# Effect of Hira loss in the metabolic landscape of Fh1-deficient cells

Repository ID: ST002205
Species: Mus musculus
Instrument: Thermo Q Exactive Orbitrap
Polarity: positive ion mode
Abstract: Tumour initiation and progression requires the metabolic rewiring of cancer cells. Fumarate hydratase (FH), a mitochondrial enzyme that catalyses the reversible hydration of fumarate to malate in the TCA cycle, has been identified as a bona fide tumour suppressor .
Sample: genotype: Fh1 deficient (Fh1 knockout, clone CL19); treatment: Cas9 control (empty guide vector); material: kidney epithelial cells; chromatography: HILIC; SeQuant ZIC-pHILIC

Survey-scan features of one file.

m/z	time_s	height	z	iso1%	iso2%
101.071	7	1.4e7	-	-	-
83.060	12	6.3e6	-	-	-
143.081	16	4.6e6	-	-	-
74.097	25	5.1e6	-	-	-
101.071	36	1.3e7	-	-	-
143.081	36	6.2e6	-	-	-
95.060	40	4.0e6	-	-	-
74.097	44	3.8e6	-	-	-
101.071	45	1.5e7	-	-	-
143.081	45	5.2e6	-	-	-
101.071	59	2.0e7	-	-	-
104.071	59	5.3e6	-	-	-
95.060	59	5.3e6	-	-	-
90.091	59	2.6e6	-	-	-
101.071	65	1.4e7	-	-	-
74.097	69	2.7e6	-	-	-
423.182	71	2.6e6	-	-	-
492.323	75	5.2e6	1	32	-
520.354	75	3.0e6	1	30	-
762.528	75	2.9e6	1	42	54
812.543	75	2.6e6	1	42	-
674.461	76	2.8e6	1	47	-
750.541	77	4.8e6	1	52	-
832.584	78	8.1e6	1	54	-
768.552	78	6.4e6	-	-	-
724.527	78	6.1e6	1	52	-
835.603	78	5.8e6	-	-	-
748.526	78	5.3e6	1	45	-
766.536	78	4.8e6	1	49	-
818.603	78	3.9e6	1	56	-
740.521	78	3.6e6	1	32	-
804.553	78	3.6e6	1	53	-
790.572	78	3.5e6	-	-	-
391.284	79	1.4e8	1	26	4
808.583	79	2.8e7	1	51	-
436.342	79	2.0e7	1	27	6
806.568	79	1.8e7	1	50	-
792.588	79	1.1e7	1	50	-
754.537	79	4.0e6	1	46	-
810.598	80	1.7e7	1	49	-
780.553	80	1.3e7	1	45	-
84.508	80	4.3e6	-	-	-
600.467	80	3.7e6	1	32	-
778.537	80	2.8e6	1	64	-
732.553	81	1.1e8	1	41	16
730.537	81	3.8e7	1	41	-
784.583	81	2.4e7	1	46	-
782.568	81	2.4e7	1	49	-
704.522	81	1.7e7	1	41	-
756.553	81	1.6e7	1	48	-
794.603	81	1.4e7	1	51	-
768.588	81	1.1e7	1	50	-
834.599	81	1.1e7	-	-	-
424.363	81	9.9e6	1	28	-
766.573	81	9.2e6	1	52	-
716.557	81	8.9e6	1	43	-
772.583	81	7.5e6	1	52	-
744.553	81	7.4e6	1	44	-
512.415	81	7.1e6	1	29	6
836.614	81	6.5e6	1	45	-
718.537	81	6.3e6	1	44	-
770.603	81	6.0e6	-	-	-
556.441	81	5.4e6	1	28	-
81.394	81	4.9e6	-	-	-
774.598	81	3.9e6	1	49	-
820.618	81	3.6e6	1	56	-
190.050	81	3.6e6	1	15	-
728.521	81	3.1e6	1	62	-
769.555	81	2.7e6	-	-	-
752.557	81	2.5e6	1	50	-
760.583	83	1.1e8	1	44	12
758.568	83	9.1e7	1	47	-
786.599	83	5.8e7	1	48	29
718.573	83	1.8e7	1	45	-
706.537	83	1.6e7	1	46	12
746.604	83	1.3e7	1	48	12
744.589	83	1.1e7	1	52	-
746.568	83	1.1e7	1	46	15
468.389	83	8.7e6	1	27	7
812.613	83	7.3e6	1	46	-
394.352	83	3.9e6	1	28	-
438.378	83	3.9e6	1	27	-
84.284	83	3.7e6	-	-	-
814.630	83	3.5e6	1	44	-
482.405	83	2.9e6	1	37	-
458.347	83	2.6e6	1	34	-
703.574	84	2.1e7	1	39	11
380.337	84	1.0e7	1	24	-
408.368	84	8.2e6	1	29	-
742.573	84	4.0e6	1	46	-
434.383	84	3.1e6	1	25	-
772.619	84	2.9e6	1	52	22
678.506	84	2.8e6	1	36	-
690.542	84	2.7e6	1	48	-
363.310	84	2.6e6	1	22	-
149.023	85	1.5e7	1	10	-
336.310	85	8.9e6	1	20	-
279.159	85	4.5e6	1	22	-
350.326	85	3.6e6	1	23	-
414.284	86	2.2e7	1	25	4
